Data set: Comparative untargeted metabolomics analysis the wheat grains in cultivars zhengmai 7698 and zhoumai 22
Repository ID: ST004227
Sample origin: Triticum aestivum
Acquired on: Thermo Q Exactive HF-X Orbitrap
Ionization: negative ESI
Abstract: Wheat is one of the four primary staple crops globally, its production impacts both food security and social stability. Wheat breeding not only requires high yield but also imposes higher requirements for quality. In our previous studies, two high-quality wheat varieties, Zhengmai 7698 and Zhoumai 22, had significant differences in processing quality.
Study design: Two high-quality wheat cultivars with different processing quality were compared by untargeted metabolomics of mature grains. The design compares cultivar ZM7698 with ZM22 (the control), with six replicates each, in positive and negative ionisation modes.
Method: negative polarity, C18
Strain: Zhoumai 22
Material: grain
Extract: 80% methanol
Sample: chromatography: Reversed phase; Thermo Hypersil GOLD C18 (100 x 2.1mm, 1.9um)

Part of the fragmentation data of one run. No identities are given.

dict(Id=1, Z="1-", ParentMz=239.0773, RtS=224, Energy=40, peak_list=[(102.9563, 999), (116.9551, 409), (180.1036, 336), (210.8965, 843)])

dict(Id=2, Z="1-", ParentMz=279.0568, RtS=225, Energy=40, peak_list=[(124.0132, 637), (183.1402, 839), (214.9283, 999)])

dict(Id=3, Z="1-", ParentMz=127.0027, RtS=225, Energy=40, peak_list=[(53.6684, 379), (57.7689, 385), (62.4445, 999), (79.1243, 500), (79.5504, 420)])

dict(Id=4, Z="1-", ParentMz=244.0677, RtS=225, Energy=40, peak_list=[(59.9510, 105), (130.0868, 148), (175.9607, 117), (188.0789, 167), (216.0726, 623), (216.7856, 999), (244.0708, 450)])

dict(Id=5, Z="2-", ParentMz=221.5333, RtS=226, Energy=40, peak_list=[(56.8153, 162), (68.5825, 134), (69.1461, 163), (71.0132, 175), (92.9957, 208), (116.6436, 145), (158.9235, 144), (174.9205, 481), (186.0187, 154), (192.9283, 999), (199.7233, 161), (218.0040, 179), (223.4016, 162), (259.0094, 182), (263.7983, 172), (275.1182, 161), (296.2073, 157), (300.9883, 251), (397.6281, 167)])

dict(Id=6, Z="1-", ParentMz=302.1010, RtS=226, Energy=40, peak_list=[(74.9481, 328), (87.0612, 321), (91.8665, 300), (99.0226, 380), (215.9817, 624), (242.0845, 999)])

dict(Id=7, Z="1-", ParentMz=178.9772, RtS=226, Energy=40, peak_list=[(59.0126, 58), (71.0128, 39), (87.0077, 33), (89.0234, 37), (90.9970, 401), (92.9947, 38), (122.9584, 25), (134.9870, 999), (150.9530, 80), (161.0446, 25), (178.9775, 356)])

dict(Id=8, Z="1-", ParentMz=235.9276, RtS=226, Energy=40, peak_list=[(53.6898, 189), (54.2084, 174), (104.9958, 174), (131.7872, 192), (132.9910, 335), (152.9980, 490), (219.3570, 999)])

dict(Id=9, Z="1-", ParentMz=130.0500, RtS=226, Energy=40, peak_list=[(50.2766, 637), (52.5242, 583), (54.0028, 669), (62.3983, 999), (75.5463, 576), (122.4784, 777)])

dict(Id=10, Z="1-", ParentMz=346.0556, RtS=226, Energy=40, peak_list=[(78.9586, 915), (96.9692, 397), (300.9792, 999), (301.0154, 334), (346.0591, 674)])

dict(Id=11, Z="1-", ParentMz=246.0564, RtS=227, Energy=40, peak_list=[(76.8844, 223), (158.0772, 454), (184.1127, 237), (202.0687, 693), (203.1005, 233), (217.2604, 264), (246.0603, 999)])

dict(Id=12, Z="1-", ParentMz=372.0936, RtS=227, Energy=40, peak_list=[(122.0245, 365), (170.8581, 250), (220.1741, 883), (220.2015, 465), (249.0643, 999), (300.9910, 440), (372.0981, 684)])

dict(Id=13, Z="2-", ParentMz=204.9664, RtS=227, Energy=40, peak_list=[(62.3978, 24), (71.0491, 102), (75.0081, 23), (87.0076, 300), (92.9951, 36), (99.0440, 147), (101.0232, 173), (111.0081, 24), (117.0016, 94), (120.9908, 72), (125.0234, 999), (140.9975, 43), (143.0350, 36), (158.9520, 59), (160.9131, 27), (160.9563, 21), (161.0046, 51), (176.8976, 35), (176.9727, 36), (187.0244, 77), (215.4414, 186), (300.9710, 36)])

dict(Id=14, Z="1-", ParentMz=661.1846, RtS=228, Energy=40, peak_list=[(59.0129, 500), (259.9681, 489), (300.9993, 999), (367.3392, 488), (661.1904, 687)])

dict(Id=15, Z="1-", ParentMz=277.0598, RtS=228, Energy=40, peak_list=[(62.4708, 999), (64.8420, 424), (116.8400, 418), (117.9050, 386)])

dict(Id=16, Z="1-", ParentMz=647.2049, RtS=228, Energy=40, peak_list=[(138.0089, 440), (300.9886, 999), (433.4861, 462), (462.9667, 483), (647.2078, 591)])

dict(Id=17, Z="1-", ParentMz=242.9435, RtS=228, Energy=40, peak_list=[(78.9581, 37), (110.1433, 37), (118.9577, 39), (118.9645, 156), (146.9603, 801), (174.9554, 999), (190.7976, 33), (240.9494, 41)])

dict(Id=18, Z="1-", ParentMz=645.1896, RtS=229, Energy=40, peak_list=[(159.9698, 338), (211.1149, 351), (300.9688, 962), (301.0107, 999), (536.0829, 394), (556.9495, 378), (625.3376, 450)])

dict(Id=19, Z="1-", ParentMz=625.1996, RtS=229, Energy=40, peak_list=[(179.9949, 102), (186.0503, 98), (216.0413, 999), (272.2200, 91), (300.1709, 123), (300.9752, 175), (301.0103, 191), (324.2136, 98), (619.2908, 101)])

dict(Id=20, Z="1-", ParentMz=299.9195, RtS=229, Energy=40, peak_list=[(136.0415, 155), (187.9409, 155), (215.2495, 999), (233.7667, 136)])

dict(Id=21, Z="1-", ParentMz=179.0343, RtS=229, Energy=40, peak_list=[(59.0126, 64), (71.0126, 46), (87.0076, 32), (89.0232, 43), (90.9969, 391), (92.9945, 44), (134.9869, 999), (150.9530, 76), (161.0449, 26), (179.0332, 77)])

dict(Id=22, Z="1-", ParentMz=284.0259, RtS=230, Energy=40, peak_list=[(90.0489, 100), (98.9563, 298), (114.9518, 368), (142.9471, 391), (256.0301, 999)])

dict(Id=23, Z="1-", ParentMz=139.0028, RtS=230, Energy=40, peak_list=[(59.6266, 958), (61.4653, 841), (62.3459, 999), (64.2658, 949), (82.0810, 877), (122.2659, 983)])

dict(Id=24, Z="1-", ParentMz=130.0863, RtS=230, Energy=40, peak_list=[(61.5602, 529), (62.4248, 999), (79.0505, 597), (124.0546, 612)])

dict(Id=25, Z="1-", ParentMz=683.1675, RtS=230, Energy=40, peak_list=[(100.0834, 95), (100.8544, 96), (125.0647, 121), (139.8920, 97), (215.0272, 254), (215.0520, 999), (287.3090, 109), (300.9829, 345), (429.1273, 115)])

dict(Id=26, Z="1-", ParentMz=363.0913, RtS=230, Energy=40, peak_list=[(99.9251, 572), (202.9307, 579), (295.1075, 999), (301.0002, 703)])

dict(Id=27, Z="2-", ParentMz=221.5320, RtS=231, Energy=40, peak_list=[(59.0130, 219), (60.5447, 131), (62.3771, 185), (72.4516, 113), (77.3777, 117), (85.0294, 117), (87.0188, 116), (92.9952, 181), (96.2304, 122), (109.8265, 120), (113.0010, 127), (153.0181, 285), (159.0479, 113), (161.2975, 124), (165.8254, 119), (174.9204, 434), (176.9340, 139), (185.6813, 124), (192.9281, 739), (202.9154, 144), (206.0240, 145), (212.5837, 123), (215.8210, 119), (217.1945, 999), (292.7620, 119), (300.9761, 278), (301.0139, 169)])

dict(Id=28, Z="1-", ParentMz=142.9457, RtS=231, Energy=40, peak_list=[(68.7712, 999), (75.1381, 894), (76.0439, 912)])

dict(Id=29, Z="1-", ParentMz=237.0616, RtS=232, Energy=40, peak_list=[(87.8617, 157), (95.0643, 161), (96.8999, 170), (104.9958, 180), (124.9939, 179), (152.9979, 350), (173.0051, 168), (219.1918, 999)])

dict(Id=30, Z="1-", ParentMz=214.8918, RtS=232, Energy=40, peak_list=[(60.9828, 229), (61.9878, 781), (126.9130, 819), (135.0454, 252), (147.0672, 999), (170.9038, 609), (186.9942, 290), (198.0096, 240)])

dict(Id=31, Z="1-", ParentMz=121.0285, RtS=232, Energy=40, peak_list=[(54.8666, 49), (55.1787, 57), (62.3805, 84), (82.3708, 56), (112.7213, 61), (121.0282, 999)])

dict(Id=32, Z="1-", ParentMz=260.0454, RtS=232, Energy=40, peak_list=[(65.0823, 69), (130.0864, 593), (173.9740, 108), (228.7635, 78), (230.0370, 220), (232.0532, 237), (260.0458, 999)])

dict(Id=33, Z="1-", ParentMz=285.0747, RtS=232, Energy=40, peak_list=[(161.8636, 757), (257.0347, 999), (260.0621, 991), (274.1256, 686)])

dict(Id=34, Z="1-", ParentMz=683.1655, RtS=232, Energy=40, peak_list=[(110.0438, 312), (144.4274, 278), (221.5535, 999), (221.5776, 533), (300.9379, 355)])

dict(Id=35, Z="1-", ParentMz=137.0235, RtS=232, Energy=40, peak_list=[(53.0808, 930), (62.3808, 997), (62.3843, 866), (71.1533, 944), (81.1475, 879), (85.7016, 999), (122.7320, 940), (130.4726, 972)])

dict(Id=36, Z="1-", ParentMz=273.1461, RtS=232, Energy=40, peak_list=[(54.4867, 461), (62.0103, 464), (63.5839, 532), (79.8685, 544), (144.0738, 558), (216.5437, 488), (216.5912, 740), (216.6091, 476), (221.5397, 946), (221.5625, 999)])

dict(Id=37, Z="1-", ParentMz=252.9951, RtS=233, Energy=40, peak_list=[(71.0987, 147), (119.0112, 203), (128.0280, 158), (128.9449, 163), (163.0026, 224), (206.9921, 258), (216.0302, 999), (216.0559, 449), (252.9966, 197)])

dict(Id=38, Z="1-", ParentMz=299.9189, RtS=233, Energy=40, peak_list=[(62.3807, 160), (155.5253, 109), (184.8604, 125), (216.7868, 999), (231.9343, 151), (244.5976, 113)])

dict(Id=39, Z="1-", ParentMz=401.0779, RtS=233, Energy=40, peak_list=[(135.0311, 516), (147.8770, 267), (186.9281, 255), (210.8809, 298), (235.2026, 266), (261.9464, 236), (300.9905, 999), (330.8893, 276), (401.0804, 393)])

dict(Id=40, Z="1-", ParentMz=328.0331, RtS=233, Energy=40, peak_list=[(50.0062, 186), (139.1286, 205), (160.0945, 196), (186.1609, 220), (218.0032, 326), (218.0289, 999), (232.0502, 189), (260.0490, 522), (270.0754, 212), (300.9982, 420)])
